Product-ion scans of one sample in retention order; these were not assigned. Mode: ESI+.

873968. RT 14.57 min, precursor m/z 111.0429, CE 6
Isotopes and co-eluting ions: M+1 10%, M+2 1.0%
S (over 40%):
111.043
W (up to 10%):
100.018, 102.032, 102.052, 103.051, 103.953, 107.084, 108.043, 108.066, 109.075, 109.100

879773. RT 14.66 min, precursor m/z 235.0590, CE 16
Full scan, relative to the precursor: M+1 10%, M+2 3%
S (over 40%):
235.059
W (up to 10%):
108.078, 108.998, 116.994, 123.102, 124.082, 130.133, 131.115, 148.000, 159.088, 163.129, 196.093, 205.075, 209.069, 217.794, 218.049, 222.075, 231.251, 232.167

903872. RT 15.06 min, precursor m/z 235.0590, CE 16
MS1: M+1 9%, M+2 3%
S (over 40%):
235.059
W (up to 10%):
102.089, 105.000, 106.045, 108.041, 114.014, 119.057, 127.095, 131.118, 132.970, 140.101, 142.120, 159.045, 175.121, 177.994, 196.049, 198.083, 202.143, 203.030, 210.091, 213.066, 217.045, 223.151, 229.098, 231.061, 231.076, 233.160

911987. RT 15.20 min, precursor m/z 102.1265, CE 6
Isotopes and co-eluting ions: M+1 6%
S (over 40%):
102.127
M (10 to 40%):
100.080
W (up to 10%):
100.021, 100.112

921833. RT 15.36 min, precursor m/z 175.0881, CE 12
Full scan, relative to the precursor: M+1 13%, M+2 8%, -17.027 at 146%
S (over 40%):
112.075, 158.062
M (10 to 40%):
135.009, 159.045, 159.064, 171.148, 175.088
W (up to 10%):
100.074, 103.019, 104.999, 108.079, 111.055, 112.111, 113.003, 113.078, 116.015, 116.070, 116.998, 119.014, 124.086, 127.023, 129.034, 129.101, 130.047, 131.013, 133.030, 137.008, 141.035, 150.029, 156.135, 159.112, 160.052, 160.111, 170.062, 172.038, 172.145

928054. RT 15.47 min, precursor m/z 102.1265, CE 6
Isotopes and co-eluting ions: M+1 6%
S (over 40%):
102.126
W (up to 10%):
100.037, 100.076, 100.110

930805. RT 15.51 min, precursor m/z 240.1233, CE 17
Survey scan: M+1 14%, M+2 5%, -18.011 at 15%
S (over 40%):
235.058
W (up to 10%):
102.090, 114.126, 127.023, 131.116, 159.045, 204.102, 217.047, 223.975, 236.060, 237.059, 240.123

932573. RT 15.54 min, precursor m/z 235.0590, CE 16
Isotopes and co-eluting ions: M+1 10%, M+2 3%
S (over 40%):
235.058
W (up to 10%):
100.076, 107.057, 111.079, 112.097, 116.997, 121.028, 121.063, 121.104, 122.094, 126.052, 127.022, 129.099, 129.989, 136.074, 141.104, 142.082, 143.062, 156.111, 159.044, 160.000, 160.042, 176.107, 178.995, 194.075, 204.059, 217.044, 219.045, 222.058, 224.124, 230.094, 233.081, 233.161

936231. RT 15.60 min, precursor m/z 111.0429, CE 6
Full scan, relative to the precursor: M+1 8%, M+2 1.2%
S (over 40%):
111.042
W (up to 10%):
100.109, 102.053, 103.053, 107.080, 108.081, 109.026, 109.049, 109.075

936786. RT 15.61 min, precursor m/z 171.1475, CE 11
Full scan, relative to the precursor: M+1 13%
S (over 40%):
112.074, 158.061
M (10 to 40%):
111.043, 135.009, 159.046, 171.147
W (up to 10%):
103.019, 111.027, 113.003, 113.077, 113.105, 114.055, 115.019, 116.070, 116.106, 116.998, 119.013, 129.101, 131.013, 135.090, 136.009, 141.035, 156.137, 160.056

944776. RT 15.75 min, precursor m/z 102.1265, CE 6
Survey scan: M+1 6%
S (over 40%):
102.126
M (10 to 40%):
100.080
W (up to 10%):
100.110

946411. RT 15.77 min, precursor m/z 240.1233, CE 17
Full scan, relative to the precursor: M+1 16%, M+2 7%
S (over 40%):
235.058
M (10 to 40%):
236.060
W (up to 10%):
102.090, 103.019, 114.126, 131.116, 132.969, 135.009, 159.045, 217.048, 237.059, 240.124

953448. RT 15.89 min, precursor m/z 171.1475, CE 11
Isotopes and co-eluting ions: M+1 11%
S (over 40%):
112.074, 158.061, 171.147
M (10 to 40%):
111.042, 135.009, 159.046
W (up to 10%):
103.019, 104.998, 110.034, 113.077, 115.021, 116.069, 116.999, 119.014, 124.086, 127.085, 129.036, 129.100, 130.048, 131.013, 156.135, 160.052, 166.086, 166.102, 166.119, 167.079

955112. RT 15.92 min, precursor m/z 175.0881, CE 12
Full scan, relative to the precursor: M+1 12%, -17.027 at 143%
S (over 40%):
112.075, 158.061
M (10 to 40%):
135.009, 159.045, 171.147, 175.088
W (up to 10%):
103.019, 104.999, 113.003, 113.075, 114.052, 115.018, 116.070, 116.998, 119.015, 123.039, 125.105, 126.053, 126.089, 127.024, 129.034, 129.991, 130.045, 131.012, 141.034, 142.999, 147.045, 156.137, 157.040, 157.140, 160.057, 161.044, 170.088, 172.152, 173.074, 173.126

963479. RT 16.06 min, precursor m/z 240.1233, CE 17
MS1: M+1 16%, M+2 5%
S (over 40%):
235.058
M (10 to 40%):
236.060
W (up to 10%):
102.090, 114.126, 124.085, 131.116, 159.045, 217.048, 231.062, 237.059, 240.122

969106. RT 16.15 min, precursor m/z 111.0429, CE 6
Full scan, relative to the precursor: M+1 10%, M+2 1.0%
S (over 40%):
111.042
W (up to 10%):
100.071, 101.999, 102.053, 107.069, 108.063, 109.074

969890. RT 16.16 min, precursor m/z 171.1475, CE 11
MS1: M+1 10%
S (over 40%):
158.061
M (10 to 40%):
112.075, 135.009, 159.045, 171.147
W (up to 10%):
103.019, 104.998, 111.042, 114.053, 116.069, 116.998, 117.033, 124.086, 127.083, 128.050, 129.100, 130.097, 133.029, 136.012, 141.034, 156.136, 159.063, 160.054, 169.142

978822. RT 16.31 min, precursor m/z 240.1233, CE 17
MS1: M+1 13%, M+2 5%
S (over 40%):
235.058
M (10 to 40%):
236.060
W (up to 10%):
102.089, 114.126, 124.085, 131.116, 159.046, 217.047, 223.974, 237.057, 240.123

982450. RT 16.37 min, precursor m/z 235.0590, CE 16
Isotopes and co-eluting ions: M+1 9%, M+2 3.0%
S (over 40%):
235.058
M (10 to 40%):
102.090
W (up to 10%):
100.074, 111.025, 113.105, 116.993, 117.067, 121.105, 133.028, 159.045, 169.094, 172.046, 175.070, 181.140, 192.100, 204.102, 217.050, 221.070, 226.215, 228.100, 229.118, 230.218, 232.067, 233.081

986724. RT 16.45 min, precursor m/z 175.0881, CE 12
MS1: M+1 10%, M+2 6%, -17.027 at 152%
S (over 40%):
158.061
M (10 to 40%):
112.074, 135.009, 159.045, 159.063, 171.147, 175.088
W (up to 10%):
100.075, 103.019, 104.997, 105.999, 116.014, 116.999, 119.015, 119.048, 129.100, 131.014, 147.045, 160.055, 161.059, 172.095, 173.068

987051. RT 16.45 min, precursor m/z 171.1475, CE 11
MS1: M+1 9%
S (over 40%):
112.074, 158.061
M (10 to 40%):
135.009, 159.045, 171.147
W (up to 10%):
103.020, 104.998, 110.041, 111.042, 115.019, 116.069, 116.998, 119.014, 129.101, 131.013, 156.136, 159.062, 160.057, 168.977

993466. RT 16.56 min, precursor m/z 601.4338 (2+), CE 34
S (over 40%):
174.089, 195.063, 397.208
M (10 to 40%):
133.084, 196.065, 236.125, 309.276, 365.183, 448.191, 609.274, 610.279
W (up to 10%):
102.066, 115.084, 116.106, 124.078, 143.080, 175.092, 176.105, 177.109, 188.105, 192.100, 200.105, 224.126, 266.103, 310.278, 311.290, 336.156, 348.156, 366.184, 368.182, 398.210, 436.193, 449.194, 577.249, 607.259

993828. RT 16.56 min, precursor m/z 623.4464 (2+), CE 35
S (over 40%):
174.089, 195.063
M (10 to 40%):
133.084, 309.275, 397.208, 448.192, 609.274
W (up to 10%):
102.066, 116.105, 160.076, 175.092, 177.109, 192.100, 196.065, 224.125, 236.125, 266.103, 310.279, 311.292, 336.156, 365.183, 368.182, 395.191, 398.211, 436.192, 449.196, 577.251, 610.277

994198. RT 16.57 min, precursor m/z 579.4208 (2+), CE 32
S (over 40%):
133.084
M (10 to 40%):
102.066, 116.105, 117.088, 177.110, 266.102, 309.276
W (up to 10%):
105.068, 114.089, 115.085, 124.078, 131.069, 131.080, 143.080, 143.117, 146.091, 157.095, 169.097, 175.093, 179.080, 198.121, 228.129, 235.059, 238.109, 283.261, 310.277, 311.291, 519.292, 563.328, 564.315, 565.308, 569.393, 573.423, 574.432, 575.404, 587.279

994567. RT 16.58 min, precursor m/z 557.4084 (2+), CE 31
S (over 40%):
133.084
M (10 to 40%):
102.066, 116.105, 177.110, 266.104, 309.275, 310.279, 547.284
W (up to 10%):
105.068, 114.090, 115.085, 117.088, 121.063, 124.078, 127.084, 131.069, 133.584, 143.080, 155.097, 164.927, 175.090, 198.120, 207.029, 223.061, 235.059, 238.109, 266.997, 267.996, 281.050, 281.153, 311.292, 339.033, 548.319, 549.294, 561.303, 562.363

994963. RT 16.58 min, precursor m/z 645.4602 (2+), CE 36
S (over 40%):
133.084, 309.276
M (10 to 40%):
116.106, 177.110, 310.278, 311.289
W (up to 10%):
102.066, 107.048, 111.116, 117.089, 124.079, 125.132, 131.069, 133.063, 134.087, 137.130, 144.077, 145.062, 155.107, 175.095, 212.137, 235.057, 266.103, 321.143, 337.020, 393.082, 581.237, 632.338, 633.371, 634.370, 635.388, 636.388, 641.407, 647.406, 650.419, 653.393

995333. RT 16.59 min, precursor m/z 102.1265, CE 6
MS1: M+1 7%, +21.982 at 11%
S (over 40%):
102.126
W (up to 10%):
100.083, 100.119

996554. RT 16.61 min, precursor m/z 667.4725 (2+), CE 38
S (over 40%):
133.085, 309.276
M (10 to 40%):
102.066, 109.100, 111.115, 116.105, 117.091, 124.079, 129.101, 143.080, 177.110, 310.277, 311.289, 657.444
W (up to 10%):
105.068, 107.048, 113.057, 115.072, 125.096, 131.070, 134.090, 146.092, 155.083, 184.075, 266.104, 309.145, 312.295, 321.148, 581.235, 648.390, 650.913, 651.403, 659.462, 661.362, 661.479, 664.416

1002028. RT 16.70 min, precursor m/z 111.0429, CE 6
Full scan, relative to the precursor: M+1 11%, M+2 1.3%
S (over 40%):
111.043
W (up to 10%):
103.057, 103.953, 108.003, 108.067, 108.078, 109.083

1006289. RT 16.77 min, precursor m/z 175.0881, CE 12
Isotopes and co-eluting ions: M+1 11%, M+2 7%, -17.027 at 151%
S (over 40%):
158.061
M (10 to 40%):
112.074, 129.099, 159.063, 171.148, 175.088
W (up to 10%):
100.074, 103.019, 114.089, 116.052, 118.062, 119.014, 119.046, 126.088, 127.021, 128.057, 130.096, 131.014, 131.080, 134.068, 135.009, 136.013, 157.042, 160.057, 170.062, 170.113, 171.113

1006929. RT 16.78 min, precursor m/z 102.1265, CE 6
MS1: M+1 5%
S (over 40%):
102.126
W (up to 10%):
100.076, 100.110

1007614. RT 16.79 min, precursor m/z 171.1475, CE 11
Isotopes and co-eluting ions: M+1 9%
S (over 40%):
158.061
M (10 to 40%):
112.074, 159.045, 171.147
W (up to 10%):
111.043, 113.078, 114.090, 116.998, 119.014, 119.049, 129.100, 135.009, 156.136, 159.064, 160.057, 169.143

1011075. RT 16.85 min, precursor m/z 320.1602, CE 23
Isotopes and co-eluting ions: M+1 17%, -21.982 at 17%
S (over 40%):
179.083
M (10 to 40%):
100.075, 125.093, 127.084, 180.087, 238.108, 320.160
W (up to 10%):
102.053, 109.100, 111.090, 113.106, 115.086, 126.077, 126.101, 127.110, 128.069, 128.088, 135.008, 138.101, 141.100, 145.096, 185.128, 199.989, 202.088, 240.266, 247.108, 279.136, 302.148, 307.164, 308.162, 309.148, 312.359, 313.363, 316.176

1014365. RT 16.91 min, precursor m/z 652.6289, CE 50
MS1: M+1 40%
S (over 40%):
116.106, 282.277
M (10 to 40%):
164.929, 283.280, 327.073, 383.135, 439.200, 440.202, 495.261
W (up to 10%):
100.074, 105.068, 107.083, 109.100, 112.075, 114.089, 115.084, 117.107, 121.029, 133.084, 136.059, 136.084, 143.079, 147.113, 169.094, 173.095, 186.119, 199.986, 202.089, 238.107, 266.101, 273.003, 281.292, 284.283, 307.161, 496.264, 567.204

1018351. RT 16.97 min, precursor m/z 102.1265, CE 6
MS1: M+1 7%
S (over 40%):
102.126
W (up to 10%):
100.077, 100.092, 100.111

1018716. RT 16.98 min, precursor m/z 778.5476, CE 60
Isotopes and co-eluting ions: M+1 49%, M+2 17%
S (over 40%):
184.071
M (10 to 40%):
116.105, 124.998
W (up to 10%):
104.105, 117.107, 121.099, 138.905, 164.929, 166.060, 185.074, 196.861, 198.859, 254.819, 256.819

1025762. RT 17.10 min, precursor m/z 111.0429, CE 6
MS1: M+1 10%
S (over 40%):
111.043
W (up to 10%):
100.074, 100.989, 102.034, 102.055, 108.043, 108.078, 109.074

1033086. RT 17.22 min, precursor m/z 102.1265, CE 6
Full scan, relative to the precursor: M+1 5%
S (over 40%):
102.126
W (up to 10%):
100.019, 100.075

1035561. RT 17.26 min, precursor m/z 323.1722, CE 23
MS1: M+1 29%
S (over 40%):
179.083, 320.160
M (10 to 40%):
100.075, 125.094, 127.084, 128.069, 135.009, 138.100, 202.087, 238.108, 265.118, 319.159, 321.163
W (up to 10%):
102.052, 111.089, 113.105, 114.052, 114.089, 116.051, 121.029, 126.100, 143.080, 145.096, 180.087, 240.266, 247.106, 255.134, 266.104, 291.136, 302.151, 308.162, 309.143, 310.307, 315.132, 317.254, 318.146

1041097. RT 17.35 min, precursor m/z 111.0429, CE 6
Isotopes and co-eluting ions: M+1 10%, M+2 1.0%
S (over 40%):
111.043
W (up to 10%):
108.044, 108.079, 109.009, 109.050, 109.075, 109.100

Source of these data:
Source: Homo sapiens
Instrument: Agilent 6550 QTOF
Material: follicular fluid
Method: HILIC positive mode
Sample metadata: fertility status: Control; sample source: Follicular fluid
Data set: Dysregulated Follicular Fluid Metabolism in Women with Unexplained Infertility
